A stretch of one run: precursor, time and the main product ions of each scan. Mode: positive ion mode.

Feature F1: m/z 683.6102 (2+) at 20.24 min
# m/z	intensità [%]
67.0541	2
69.0700	2
81.0695	2
83.0856	5
83.2522	2
95.0856	3
97.1009	2
100.1119	52
101.1154	18
105.0698	42
117.0697	18
117.1383	11
122.0962	4
126.5423	3
131.0854	18
145.1008	7
155.0854	2
173.1322	3
215.3382	3
272.4451	3
355.2993	16
364.3565	7
365.3600	20
366.3617	13
367.3003	4
381.3835	44
382.3864	87
382.4359	4
383.3899	55
384.3255	87
386.3396	17
400.3565	10
401.3519	28
645.6313	4
647.6354	100
665.5947	4

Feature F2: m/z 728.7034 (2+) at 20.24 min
# m/z	intensità [%]
54.0416	3
57.3414	2
57.6391	2
59.8013	2
60.0810	6
71.7217	2
79.4565	3
80.1735	3
88.7172	3
91.9758	3
100.1118	3
105.0698	76
110.8168	3
117.0698	9
120.0805	3
122.0959	5
131.0855	15
145.1013	5
243.2835	3
270.9576	4
353.2854	4
355.3000	10
356.0518	3
384.3259	70
386.3414	100
400.3572	40
401.3526	32
403.3677	17
417.3833	5
665.5981	7

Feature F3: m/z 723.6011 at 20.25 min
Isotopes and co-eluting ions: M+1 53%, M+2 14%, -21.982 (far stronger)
# m/z	intensità [%]
59.0493	3
59.0605	3
91.9912	3
93.1119	2
223.1385	2
229.7414	2
465.3796	2
509.8869	2
723.5999	100

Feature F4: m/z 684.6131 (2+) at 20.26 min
# m/z	intensità [%]
60.3384	7
88.7811	7
88.9521	6
90.4110	6
100.1121	38
101.1156	16
103.0383	7
103.3481	6
105.0698	100
106.0728	11
117.0696	30
118.0500	9
122.0964	13
131.0854	27
145.1008	16
187.1502	7
231.6003	7
355.2996	18
356.3018	8
365.3611	11
366.3639	8
367.3675	8
368.3035	12
381.3824	16
382.3886	39
383.3904	38
384.3262	68
384.3924	17
385.3278	75
386.3393	33
387.3439	26
401.3552	35
402.3544	29
473.9880	6
648.6358	43
697.6907	8

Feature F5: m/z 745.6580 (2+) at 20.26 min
# m/z	intensità [%]
60.0555	4
60.0808	12
60.9815	4
88.9746	4
97.7749	4
105.0697	57
106.0733	9
107.5608	5
117.0698	12
122.0958	8
131.0856	22
132.1874	4
143.0853	5
145.1008	9
174.3798	6
187.1480	6
214.9463	5
215.3028	5
264.5345	5
266.2743	11
267.2785	5
355.2982	12
367.2993	6
384.3252	100
385.3297	41
386.3412	36
387.3451	50
400.3464	6
401.3531	60
402.3553	24
403.3681	10
404.3702	10
452.8965	4
665.5971	12
668.6057	6
697.4987	7

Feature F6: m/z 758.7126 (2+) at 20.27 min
# m/z	intensità [%]
57.7542	3
58.0653	6
58.5648	3
60.2711	3
61.8736	4
62.4289	4
64.0417	3
66.6701	4
74.0964	67
74.6965	3
75.5239	4
83.2760	4
91.9989	4
103.2849	4
105.0698	48
117.0693	7
118.6099	3
122.0960	4
131.0855	13
145.1007	6
159.1169	5
163.0228	4
171.9750	4
174.2826	4
187.1478	4
355.2998	8
367.3013	8
384.3252	78
386.3437	20
401.3528	36
412.3546	6
414.3724	100
431.3992	24
445.0310	5
688.8817	5
714.7278	4

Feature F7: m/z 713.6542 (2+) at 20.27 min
# m/z	intensità [%]
84.9541	4
87.9366	4
95.0858	4
105.0698	83
105.5588	3
106.0729	4
117.0699	11
122.0963	9
131.0856	14
137.1648	4
145.1009	6
215.1793	6
231.0339	5
305.8336	4
355.0397	5
355.2990	11
360.4196	4
384.3250	55
386.3405	31
387.3460	8
401.3522	17
404.3743	5
412.3570	8
414.3196	7
414.3728	100
431.3978	11
668.0375	5
672.1781	5

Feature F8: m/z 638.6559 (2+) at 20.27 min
# m/z	intensità [%]
59.0493	1
63.4374	1
67.6234	1
75.1101	1
75.5975	1
81.5784	1
85.3611	1
94.6250	1
100.1119	12
117.1383	3
174.4958	2
209.6410	1
309.3261	30
310.3102	100
327.3365	34
338.3419	3
339.3436	2
355.3689	6
356.3717	9
365.3612	3
381.3842	3
382.3861	7
472.4470	1
483.6068	1
593.5957	6
620.6154	10

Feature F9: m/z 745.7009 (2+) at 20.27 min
# m/z	intensità [%]
56.6673	4
59.0606	6
60.0808	17
61.1417	4
66.7263	4
77.4890	5
80.3207	4
90.8367	5
96.2096	5
105.0697	60
106.0728	8
117.0697	11
120.0805	5
122.0962	15
131.0854	16
142.4396	6
145.1013	7
197.1929	5
216.3205	6
244.9458	5
266.2735	5
355.2987	15
356.3026	11
382.3134	7
384.3251	100
385.3287	49
386.3399	47
387.3452	52
401.3533	57
402.3563	22
403.3664	11
404.3691	11
415.3674	6
665.5952	14
668.6113	12
754.6292	6

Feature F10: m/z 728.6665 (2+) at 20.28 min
# m/z	intensità [%]
56.6475	2
57.5214	2
58.0652	2
60.0809	7
60.4436	2
65.9570	2
67.8269	2
81.0700	3
91.1434	3
95.0853	3
97.1007	3
105.0698	73
117.0698	6
121.1962	2
122.0965	9
125.0157	3
131.0852	12
145.1007	5
152.9142	2
154.8545	3
201.1640	5
355.2976	7
367.2970	4
384.3261	81
386.3410	100
400.3579	48
401.3519	33
403.3669	11
404.4512	3
417.3867	4
418.5402	3
515.5221	3
647.6330	4
665.5961	8

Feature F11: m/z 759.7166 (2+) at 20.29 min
# m/z	intensità [%]
58.0654	6
59.0605	100
64.6969	6
65.2927	5
74.0964	51
77.6502	6
105.0699	28
111.0918	10
141.6966	7
157.7436	7
204.1254	6
276.9956	7
277.6095	8
384.3248	30
385.3271	27
387.3430	8
397.9566	8
401.3516	9
402.3556	17
414.3746	29
415.3750	57
431.3935	12
432.4015	14
485.0078	8
648.7642	8

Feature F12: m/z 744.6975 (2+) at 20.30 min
# m/z	intensità [%]
59.0605	8
60.0811	12
74.0965	2
77.2764	3
95.0854	3
105.0698	50
109.1011	2
117.0697	10
122.0965	7
122.9184	2
131.0851	15
145.1006	4
159.1163	3
238.9895	3
252.6140	2
266.2747	6
288.3589	3
323.3830	3
355.2985	8
367.2999	4
367.3462	2
382.3102	7
384.3255	81
386.3414	100
399.3362	7
400.3563	8
401.3517	32
403.3673	22
414.3730	6
542.7047	2
663.5831	4
667.6129	7

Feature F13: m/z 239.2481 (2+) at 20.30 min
# m/z	intensità [%]
51.4690	1
66.8445	1
68.4386	1
73.6575	1
85.4823	1
88.9115	1
89.0595	3
90.1295	1
105.8600	1
116.9674	2
121.6866	1
157.1699	11
211.1397	1
215.9873	1
239.2478	100
253.6991	1

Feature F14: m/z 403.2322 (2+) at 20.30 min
# m/z	intensità [%]
51.3920	2
52.1670	2
57.0700	8
59.7741	2
61.0285	5
85.1012	3
101.4230	3
105.0700	6
111.0077	3
115.0219	3
129.0181	100
139.0022	19
157.0131	45
159.1169	5
174.5275	3
185.0805	61
195.0929	4
206.0408	3
217.0332	4
221.2479	3
259.1535	4
367.3358	4

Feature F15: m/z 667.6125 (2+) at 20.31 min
# m/z	intensità [%]
81.0699	4
83.0855	4
88.1056	3
91.9980	5
100.1119	47
101.1155	17
104.2726	3
105.0698	70
117.0698	11
117.1386	11
120.9587	3
122.0964	6
131.0853	16
137.2868	3
145.1012	9
171.2450	4
191.9930	4
251.2142	3
293.3353	3
355.2982	8
365.3594	8
366.3683	6
367.3735	9
368.3815	8
381.3828	11
382.3871	36
383.3940	38
384.3268	45
384.4018	33
385.4049	23
386.3411	100
401.3481	7
403.3653	4
463.4440	4
484.7349	4
649.6525	60

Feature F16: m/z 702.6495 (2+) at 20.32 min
# m/z	intensità [%]
81.0696	3
91.9915	4
95.0854	4
105.0698	42
106.0732	9
117.0698	23
118.0730	6
122.0963	5
131.0854	28
132.0886	7
143.0854	5
145.1007	10
146.1043	4
157.1012	2
159.1165	3
171.1170	3
173.1323	4
187.1480	5
197.1322	2
201.1634	3
215.1787	3
272.2075	3
355.2982	13
356.3021	15
358.3103	24
367.2974	5
368.3025	6
375.3360	4
384.3259	75
385.3289	100
386.3384	2
387.3438	3
401.3524	33
402.3558	37
639.5760	2
666.6017	13

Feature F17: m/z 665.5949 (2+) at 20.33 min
# m/z	intensità [%]
55.0545	3
57.0703	1
71.3550	1
80.4670	1
81.0699	1
83.0855	6
87.4532	1
94.9056	1
100.1120	100
105.0699	2
117.0690	1
117.1386	20
179.6752	1
311.7232	1
364.3564	24
366.3722	22
381.3835	96
383.3990	95
384.3228	3
647.6447	56

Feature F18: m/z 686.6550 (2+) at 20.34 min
# m/z	intensità [%]
55.0544	1
57.0699	1
61.0264	1
65.0856	1
69.0700	2
77.3559	1
81.0698	2
89.0070	1
91.4510	1
95.0856	2
105.0697	79
106.0731	15
117.0698	11
118.0735	3
121.1016	2
122.0963	8
125.3171	2
131.0853	13
132.0891	5
145.1013	6
173.1326	2
187.1470	2
201.1653	2
355.2982	6
356.3021	6
358.3084	7
384.3263	27
385.3290	46
386.3410	100
387.3448	85
401.3493	8
402.3576	12
403.3683	11
404.3724	11
568.8612	2
668.6138	3

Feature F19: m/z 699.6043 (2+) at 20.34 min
# m/z	intensità [%]
56.4900	6
62.9199	6
77.5098	7
81.0699	7
91.3837	9
91.4076	7
105.0697	73
117.0696	16
122.0961	12
131.0856	28
143.0863	12
143.9435	8
145.1014	11
170.3175	7
215.6689	7
257.7158	8
310.8185	8
328.7997	7
334.3689	8
355.2969	18
356.3701	9
382.3093	26
384.3246	100
386.3412	9
399.3362	27
400.3163	14
400.3614	12
401.3519	30
417.3465	20
460.6096	9
474.3968	10
555.9246	9
639.3436	8

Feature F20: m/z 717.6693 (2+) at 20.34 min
# m/z	intensità [%]
60.1757	5
67.0543	6
81.0695	5
83.0855	5
105.0698	100
106.0737	6
109.1013	5
117.0698	19
120.0814	5
122.0963	25
131.0858	29
143.0853	6
145.1002	5
157.1013	5
201.1619	5
216.2359	5
226.1989	5
272.5283	5
355.2977	14
372.3250	24
382.3083	22
384.3253	84
385.3293	27
386.3385	36
387.3450	55
388.3476	8
399.3358	17
400.3185	13
401.3521	28
402.3565	14
403.3684	8
404.3698	11
417.3456	20
663.5743	7
668.6141	10
698.0812	5

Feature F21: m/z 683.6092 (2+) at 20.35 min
# m/z	intensità [%]
69.0699	2
81.0697	4
83.0852	4
91.9909	4
95.0854	7
97.1012	3
100.1120	70
101.1091	3
101.1152	19
102.1181	3
105.0698	45
109.1013	3
117.0697	19
117.1385	14
118.1420	3
122.0961	6
131.0854	28
143.0853	4
145.1011	9
171.1151	2
286.2173	3
355.3000	15
364.3562	9
365.3599	28
366.3650	17
367.2977	6
381.3831	44
382.3864	96
383.3896	68
384.3257	100
386.3419	12
400.3568	8
401.3522	31
645.6309	3
647.6353	99
665.5933	4

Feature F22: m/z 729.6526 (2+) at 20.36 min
# m/z	intensità [%]
50.8568	4
76.9017	4
81.0453	4
83.0855	5
95.0856	5
105.0698	68
107.2038	4
117.0699	22
117.3573	4
122.0963	10
124.6520	5
125.9930	4
129.5857	5
131.0855	29
145.1011	16
154.6367	5
165.8278	5
171.1176	6
206.1269	6
274.2148	5
355.2998	13
356.3013	6
383.3308	10
384.3251	100
385.3280	36
386.3416	78
387.3445	25
401.3522	56
402.3557	9
403.3672	18
404.3663	5
412.3577	68
414.2299	5
429.3836	29
433.3748	5
696.0565	6

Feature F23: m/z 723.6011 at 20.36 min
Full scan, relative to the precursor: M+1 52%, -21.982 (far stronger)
# m/z	intensità [%]
59.0605	3
181.1246	1
202.8286	1
336.3975	1
478.6955	2
723.5995	100

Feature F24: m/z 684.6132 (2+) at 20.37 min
# m/z	intensità [%]
57.3641	6
75.1171	7
77.6005	7
91.9906	9
100.1118	37
101.1154	12
105.0698	94
106.0730	16
117.0695	38
118.0498	10
118.0733	10
122.0964	12
131.0855	38
145.1007	15
226.0531	6
268.0005	7
333.3285	7
353.7034	8
354.9027	9
355.2999	14
356.3011	12
365.3592	10
368.2997	11
381.3845	20
382.3873	54
383.3894	53
384.3263	82
384.3928	26
385.3286	100
386.3403	24
387.3450	20
401.3531	22
402.3544	49
648.6395	64

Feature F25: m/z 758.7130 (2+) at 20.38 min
# m/z	intensità [%]
53.9769	3
58.0652	7
62.7922	3
74.0964	68
76.0229	4
93.0696	4
105.0698	54
109.6570	4
117.0700	11
119.5850	4
119.8095	5
122.0966	5
128.8040	5
131.0853	12
135.8800	7
154.0881	5
164.8563	5
172.4878	5
179.0190	5
193.7154	6
259.2712	6
286.6246	5
306.5650	5
310.0076	5
355.2991	9
384.3255	65
386.3408	16
391.2278	5
401.3520	34
412.3571	7
414.3721	100
431.3981	20
548.0305	5
695.6475	6
739.9897	5

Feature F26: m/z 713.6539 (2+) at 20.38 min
# m/z	intensità [%]
51.5114	2
53.8843	3
60.4198	3
60.4509	3
61.5885	3
67.7665	3
73.5209	3
74.2237	3
82.9059	3
89.8866	3
91.9904	5
97.1010	4
105.0698	71
117.0698	12
120.0810	4
120.8706	3
122.0962	8
131.0856	12
145.1013	8
187.1469	4
215.1808	4
255.3662	4
355.2995	10
358.2934	4
384.3259	60
386.3416	25
387.3421	10
401.3518	14
412.3528	6
414.3190	7
414.3723	100
431.3992	13
492.9465	4
695.6360	4

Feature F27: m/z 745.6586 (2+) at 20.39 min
# m/z	intensità [%]
54.2805	4
55.0541	5
59.0492	5
60.0809	14
67.6265	4
68.1167	5
100.8112	4
103.1934	4
105.0698	46
106.0732	10
117.0697	11
122.0962	9
131.0854	21
145.1009	6
172.5511	5
242.5527	5
259.6928	5
322.5841	5
355.2992	18
356.3052	8
376.1268	5
383.3129	6
384.3261	100
385.3293	41
386.3411	51
387.3451	49
388.0615	6
400.3511	6
401.3533	62
402.3560	22
403.3678	9
404.3722	9
418.3503	7
665.5969	14
668.6158	9
739.0870	6

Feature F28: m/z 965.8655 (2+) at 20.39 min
# m/z	intensità [%]
74.8205	7
100.1120	29
105.0700	24
117.0697	15
131.0855	14
143.1720	8
184.0736	10
269.8319	11
285.0956	9
364.3550	12
365.3600	11
381.3842	34
382.3105	20
382.3866	35
383.3888	18
384.3254	100
399.3366	16
401.3524	35
646.6302	31
647.6327	36
665.5951	11
712.0586	10

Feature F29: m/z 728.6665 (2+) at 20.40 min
# m/z	intensità [%]
52.5782	3
57.4907	3
60.0808	7
86.8156	3
105.0699	54
117.0695	12
120.0799	3
122.0963	10
131.0854	17
144.7985	4
145.1012	9
150.8532	3
223.1383	3
355.2984	15
383.3867	5
384.3250	100
386.3408	77
400.3583	10
401.3517	45
403.3664	11
468.9506	4
665.5969	7

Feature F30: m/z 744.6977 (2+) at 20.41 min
# m/z	intensità [%]
59.0605	11
60.0557	4
60.0810	13
71.5171	2
74.1242	2
83.0857	3
91.9920	4
105.0698	56
107.2665	3
109.1008	3
117.0696	12
120.0808	3
122.0965	7
122.6086	3
131.0852	12
132.6233	2
145.1009	6
157.1014	3
173.1313	3
214.6519	3
215.1836	3
215.2064	3
230.4406	3
355.2981	14
367.2981	5
382.3114	4
384.3257	85
386.3414	100
399.3342	6
400.3591	7
401.3521	43
403.3684	32
414.3744	3
417.3451	5
667.6110	7
695.6590	3

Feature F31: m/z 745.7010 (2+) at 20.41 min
# m/z	intensità [%]
57.0974	4
60.0809	10
68.5030	4
69.2608	4
81.0695	4
91.9985	10
99.1015	4
105.0698	36
106.0731	12
117.0698	13
122.0964	10
131.0856	20
145.1012	8
148.1920	4
204.5455	4
218.8616	5
232.7832	5
305.6582	5
314.2523	5
336.5674	4
355.2962	11
356.3009	8
367.3009	7
383.3132	6
384.3253	100
385.3294	40
386.3410	48
387.3452	52
401.3543	59
402.3556	18
403.3674	9
404.3714	7
630.5471	6
639.9717	4
665.5975	20
668.6157	10

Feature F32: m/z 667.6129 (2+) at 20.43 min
# m/z	intensità [%]
83.0855	4
91.9910	4
95.0856	4
100.1120	69
101.1153	19
105.0698	99
109.1016	3
117.0699	14
117.1382	13
123.7381	4
124.5862	4
131.0857	21
145.1013	5
152.1312	5
156.5910	4
173.8562	4
174.4472	3
175.6268	4
178.2502	4
283.4430	4
304.9563	4
355.3000	7
364.3564	7
365.3611	11
366.3654	8
367.3025	5
367.3748	14
381.3833	18
382.3860	39
383.3937	42
384.3258	40
384.4021	35
385.4035	29
386.3413	100
626.1263	4
649.6508	57

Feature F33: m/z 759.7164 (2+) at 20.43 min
# m/z	intensità [%]
58.2772	5
59.0605	100
61.1150	5
68.1323	6
73.2998	5
74.0964	39
77.6034	6
79.7092	6
89.0241	6
105.0696	34
110.9840	7
117.0692	8
122.0963	7
131.0853	10
176.1258	6
247.4585	8
252.7409	6
299.0652	7
384.3246	27
385.3284	34
387.3452	11
401.3498	14
402.3504	12
414.3725	30
415.3770	44
432.3996	9

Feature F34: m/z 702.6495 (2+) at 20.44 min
# m/z	intensità [%]
83.0854	2
95.0855	3
105.0697	33
106.0731	4
109.1008	2
117.0698	18
118.0734	4
122.0964	5
131.0853	22
132.0889	7
143.0854	3
145.1013	9
155.0851	3
157.1008	2
159.1158	2
171.1168	2
173.1322	3
187.1476	4
201.1639	3
215.1796	4
337.2903	3
338.2938	4
355.1163	2
355.2980	11
356.3018	13
358.3094	24
367.2999	6
368.3026	6
375.3383	8
384.3256	88
385.3288	100
401.3524	43
402.3549	50
484.7105	2
639.5853	3
666.6028	17

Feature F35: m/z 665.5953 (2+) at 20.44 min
# m/z	intensità [%]
55.0545	2
83.0854	5
83.1566	1
85.1010	1
88.7743	1
91.2306	1
97.1010	2
100.1119	92
103.1965	1
109.1011	1
117.1385	21
125.2078	1
127.3350	1
131.0851	2
132.1598	1
137.4047	1
364.3568	24
366.3723	23
381.3834	97
383.3990	100
384.3246	4
515.2073	1
541.8398	1
629.6255	2
647.6440	63
686.7617	1

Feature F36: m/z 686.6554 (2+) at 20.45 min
# m/z	intensità [%]
71.0855	2
81.0698	2
95.0856	3
97.1011	2
105.0698	89
106.0731	14
117.0698	11
118.0732	3
120.0806	2
121.1012	1
122.0962	11
123.0999	2
131.0854	16
132.0887	5
143.0855	3
145.1012	5
146.1041	2
159.1167	3
173.1323	2
187.1481	2
294.2788	2
355.2985	6
356.3026	7
358.3099	6
367.2973	2
368.3034	2
375.3353	2
384.3257	34
385.3288	48
386.3412	100
387.3446	89
401.3523	9
402.3557	16
403.3671	14
404.3718	12
668.6171	3

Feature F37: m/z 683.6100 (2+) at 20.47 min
# m/z	intensità [%]
81.0697	2
83.0855	6
91.9909	3
95.0855	4
100.1120	62
101.1154	22
105.0698	35
117.0697	12
117.1385	11
118.1419	3
121.1128	2
122.0963	5
131.0853	17
143.0855	5
145.1010	8
159.1169	3
171.1172	2
173.1322	3
191.4085	2
201.1635	4
215.1798	2
355.3011	14
364.3565	9
365.3606	25
366.3640	13
367.2981	5
381.3833	41
382.3868	91
383.3902	57
384.3256	100
386.3413	8
400.3581	3
401.3520	32
645.6243	4
647.6347	100
665.5934	2

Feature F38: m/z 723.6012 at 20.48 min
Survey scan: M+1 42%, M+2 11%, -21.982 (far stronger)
# m/z	intensità [%]
51.9262	1
59.0491	1
59.0606	2
91.9320	1
358.7139	1
697.5562	1
723.6002	100

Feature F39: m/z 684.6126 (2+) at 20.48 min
# m/z	intensità [%]
83.0856	11
91.9908	17
100.1120	42
101.1153	24
105.0697	72
106.0730	14
117.0699	32
118.0500	12
121.0897	6
129.9787	8
131.0852	35
132.0889	13
145.1008	15
154.9281	7
188.5397	9
195.3452	8
264.4303	8
355.3003	15
356.3029	17
365.3605	13
366.3626	14
367.2966	11
381.3855	16
382.3877	44
383.3880	52
384.3251	98
384.3929	25
385.3289	100
386.3420	16
387.3479	11
401.3531	23
402.3560	42
427.7352	7
517.9530	9
648.6432	61
705.4640	8

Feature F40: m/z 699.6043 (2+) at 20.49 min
# m/z	intensità [%]
52.3398	6
58.0652	7
59.0605	5
63.6132	6
67.0541	7
81.0696	14
102.2494	8
105.0698	96
106.1870	6
111.8591	7
117.0699	18
121.1012	7
122.0962	23
131.0856	21
139.2586	7
144.2058	8
173.1325	7
355.2990	23
382.3101	32
384.3253	100
399.3370	21
400.3138	13
400.3582	23
401.3514	34
417.3461	13
591.6453	9
663.5759	8
714.2576	8

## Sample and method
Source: Homo sapiens
Acquired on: Thermo Q Exactive Orbitrap
Material: lung cancer cells
Treatment: 13C3 serine tracer
Genotype: wild type
Method: reversed phase C30, positive mode
Time: 24 hours
Strain: A549
Study: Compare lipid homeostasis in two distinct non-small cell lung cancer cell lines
